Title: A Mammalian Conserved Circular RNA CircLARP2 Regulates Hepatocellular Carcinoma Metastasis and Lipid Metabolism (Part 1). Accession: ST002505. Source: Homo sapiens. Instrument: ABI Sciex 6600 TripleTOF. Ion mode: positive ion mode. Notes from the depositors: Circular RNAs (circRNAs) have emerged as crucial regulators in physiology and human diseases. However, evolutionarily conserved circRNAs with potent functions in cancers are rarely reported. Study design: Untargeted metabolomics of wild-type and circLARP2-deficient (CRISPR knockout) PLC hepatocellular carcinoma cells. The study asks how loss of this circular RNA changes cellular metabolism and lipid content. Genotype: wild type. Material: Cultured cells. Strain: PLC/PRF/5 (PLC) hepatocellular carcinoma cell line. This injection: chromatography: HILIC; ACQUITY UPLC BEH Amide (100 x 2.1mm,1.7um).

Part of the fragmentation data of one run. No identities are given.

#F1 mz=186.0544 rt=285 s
138.060 (100)

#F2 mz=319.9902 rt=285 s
222.007 (67), 222.024 (100), 237.979 (67), 237.999 (67)

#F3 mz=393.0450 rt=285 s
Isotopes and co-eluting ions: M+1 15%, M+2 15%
136.939 (20), 193.961 (40), 206.033 (20), 206.049 (40), 209.991 (60), 210.007 (40), 222.001 (60), 222.024 (100), 237.975 (20), 237.992 (80), 242.123 (20)

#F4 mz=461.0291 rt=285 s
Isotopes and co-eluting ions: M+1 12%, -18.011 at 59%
222.016 (28), 222.024 (14), 227.944 (42), 237.990 (100), 238.008 (14), 239.976 (14), 245.953 (28), 261.926 (56), 410.988 (14)

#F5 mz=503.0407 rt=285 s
147.067 (10), 222.009 (100), 237.999 (87), 243.921 (19), 429.018 (10), 457.205 (10)

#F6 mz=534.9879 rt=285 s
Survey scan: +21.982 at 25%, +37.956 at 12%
176.873 (5), 222.016 (5), 237.982 (100), 239.991 (5), 336.058 (9), 437.013 (5)

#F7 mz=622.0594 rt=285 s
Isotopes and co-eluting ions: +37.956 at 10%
176.878 (15), 222.009 (39), 224.007 (15), 237.979 (93), 238.984 (10), 238.993 (15), 239.987 (100), 240.002 (42), 421.043 (15), 422.032 (5), 422.070 (5), 423.020 (20), 423.037 (39), 423.066 (5), 423.090 (5), 437.001 (5), 439.027 (10)

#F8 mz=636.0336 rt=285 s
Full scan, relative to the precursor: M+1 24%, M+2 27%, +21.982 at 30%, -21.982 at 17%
237.990 (100), 437.016 (10)

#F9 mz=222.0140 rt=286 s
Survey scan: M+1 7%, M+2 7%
40.963 (31), 54.986 (16), 84.044 (31), 87.041 (16), 96.044 (31), 98.064 (16), 98.979 (100), 126.060 (31), 138.053 (47), 138.065 (31), 144.075 (47)

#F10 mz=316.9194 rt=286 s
98.980 (3), 136.941 (100)

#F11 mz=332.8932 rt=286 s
136.939 (100)

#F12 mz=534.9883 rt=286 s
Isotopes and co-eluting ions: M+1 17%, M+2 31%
237.986 (100)

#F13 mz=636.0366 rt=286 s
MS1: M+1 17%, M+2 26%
176.875 (3), 237.990 (100), 238.995 (4), 239.985 (3), 437.021 (11)

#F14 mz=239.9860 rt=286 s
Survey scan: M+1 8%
40.962 (100)

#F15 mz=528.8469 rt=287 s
136.939 (100), 234.918 (71)

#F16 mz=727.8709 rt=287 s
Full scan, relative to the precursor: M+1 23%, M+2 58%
136.941 (3), 234.920 (11), 237.990 (68), 332.892 (19), 335.893 (4), 335.963 (91), 433.942 (100), 531.921 (4)

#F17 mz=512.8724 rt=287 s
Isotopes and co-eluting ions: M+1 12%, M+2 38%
136.943 (100), 218.942 (27), 234.920 (32), 316.928 (6)

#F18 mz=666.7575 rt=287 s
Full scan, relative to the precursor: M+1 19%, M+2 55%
176.875 (100), 234.911 (4), 274.852 (4), 372.840 (52), 470.801 (6)

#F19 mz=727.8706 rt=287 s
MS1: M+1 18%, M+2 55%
176.871 (3), 234.918 (11), 237.988 (59), 332.892 (17), 334.879 (5), 334.897 (8), 335.965 (100), 372.827 (4), 433.945 (87)

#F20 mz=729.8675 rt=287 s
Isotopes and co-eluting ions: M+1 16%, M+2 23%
136.939 (3), 176.873 (15), 178.867 (5), 234.915 (20), 236.910 (17), 236.931 (3), 237.914 (5), 237.992 (91), 238.997 (3), 239.982 (40), 332.892 (12), 333.910 (3), 334.897 (14), 334.920 (7), 335.878 (3), 335.891 (5), 335.968 (100), 336.872 (3), 336.888 (3), 336.932 (3), 336.986 (3), 337.964 (59), 341.884 (3), 372.827 (5), 373.913 (3), 374.816 (3), 375.888 (5), 433.939 (65), 434.938 (5), 434.953 (5), 435.947 (82), 473.864 (7), 473.886 (12), 533.887 (7), 533.913 (5), 533.948 (5)

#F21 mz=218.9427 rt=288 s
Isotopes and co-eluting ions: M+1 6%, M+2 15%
219.179 (100)

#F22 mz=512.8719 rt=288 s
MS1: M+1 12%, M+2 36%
136.939 (100), 218.942 (26), 234.918 (32), 316.913 (3)

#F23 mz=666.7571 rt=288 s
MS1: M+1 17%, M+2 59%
176.877 (100), 372.838 (38), 470.829 (3)

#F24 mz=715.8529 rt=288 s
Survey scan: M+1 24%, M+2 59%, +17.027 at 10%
136.939 (9), 176.864 (3), 176.875 (3), 225.967 (55), 234.916 (25), 237.984 (3), 321.943 (3), 321.971 (3), 321.979 (5), 322.968 (3), 323.951 (100), 332.879 (20), 334.905 (3), 335.978 (3), 337.964 (3), 419.985 (3), 421.934 (93), 435.956 (3), 519.876 (3), 519.917 (5), 608.706 (3), 608.727 (3), 666.755 (3)

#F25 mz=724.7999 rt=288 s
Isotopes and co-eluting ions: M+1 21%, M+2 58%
136.941 (5), 234.920 (32), 332.894 (100), 430.869 (15), 528.844 (5)

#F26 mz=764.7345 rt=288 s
136.944 (3), 176.877 (49), 234.920 (3), 332.877 (5), 332.912 (3), 372.824 (100), 430.851 (3), 470.808 (63), 568.782 (13), 568.805 (8), 608.720 (3), 608.734 (6)

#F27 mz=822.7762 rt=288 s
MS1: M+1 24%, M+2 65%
234.920 (13), 332.897 (100), 430.863 (34), 528.850 (54), 626.819 (5)

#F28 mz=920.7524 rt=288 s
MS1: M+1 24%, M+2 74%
234.918 (9), 332.894 (64), 430.880 (22), 528.853 (100), 626.830 (37)

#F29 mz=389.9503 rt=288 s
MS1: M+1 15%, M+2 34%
136.944 (14), 193.997 (100)

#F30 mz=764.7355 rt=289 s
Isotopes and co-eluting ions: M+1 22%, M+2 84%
136.939 (3), 176.871 (40), 234.916 (5), 291.973 (5), 332.905 (3), 372.824 (100), 470.798 (59), 568.779 (13), 568.802 (8)

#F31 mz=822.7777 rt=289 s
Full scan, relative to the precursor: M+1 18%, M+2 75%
234.918 (17), 332.897 (100), 430.872 (40), 528.844 (44), 626.815 (4), 626.837 (4)

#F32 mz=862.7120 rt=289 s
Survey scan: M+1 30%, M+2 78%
176.877 (16), 234.913 (13), 332.900 (10), 372.835 (64), 470.811 (86), 528.837 (8), 568.785 (100), 666.755 (30), 666.798 (31), 666.820 (13), 764.717 (5)

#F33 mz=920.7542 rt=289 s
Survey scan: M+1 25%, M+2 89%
234.916 (7), 332.892 (34), 430.872 (20), 528.844 (100), 626.830 (27)

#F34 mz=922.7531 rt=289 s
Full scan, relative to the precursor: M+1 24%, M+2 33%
234.920 (12), 236.914 (4), 332.900 (62), 334.890 (37), 430.869 (18), 432.881 (28), 470.811 (5), 528.853 (71), 529.878 (4), 530.846 (100), 568.785 (10), 626.826 (27), 628.815 (57), 666.726 (11), 666.787 (9)

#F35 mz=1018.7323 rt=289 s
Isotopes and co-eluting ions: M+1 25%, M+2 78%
234.916 (4), 332.900 (31), 430.872 (17), 528.844 (86), 626.833 (100), 724.822 (9), 822.770 (5)

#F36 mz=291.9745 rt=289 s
94.930 (18), 193.998 (100)

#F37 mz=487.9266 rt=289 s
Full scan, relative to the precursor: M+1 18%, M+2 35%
136.942 (11), 193.998 (100), 234.920 (4)

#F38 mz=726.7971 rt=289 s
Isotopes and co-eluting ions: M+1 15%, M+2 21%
136.938 (9), 176.873 (5), 234.917 (44), 236.916 (23), 332.891 (100), 334.894 (87), 372.832 (11), 430.871 (13), 432.868 (23), 528.849 (5), 530.842 (8)

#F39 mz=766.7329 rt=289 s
136.938 (4), 176.875 (69), 178.869 (29), 193.990 (4), 234.913 (8), 236.901 (4), 276.847 (4), 318.899 (4), 332.886 (17), 332.902 (8), 333.890 (4), 334.879 (12), 334.892 (4), 334.907 (12), 372.824 (82), 374.826 (100), 375.823 (4), 389.950 (4), 390.955 (4), 412.765 (4), 414.900 (4), 430.880 (8), 432.883 (4), 470.810 (32), 472.822 (80), 472.935 (4), 510.742 (8), 510.761 (4), 512.872 (4), 526.761 (4), 526.793 (4), 568.768 (8), 568.818 (8), 570.774 (22), 570.831 (8), 610.864 (8)

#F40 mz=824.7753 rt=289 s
136.939 (3), 176.882 (6), 234.911 (16), 236.916 (13), 332.894 (100), 334.894 (65), 372.818 (9), 430.874 (26), 432.863 (37), 470.804 (9), 528.836 (27), 530.855 (48), 568.778 (7), 628.825 (7)
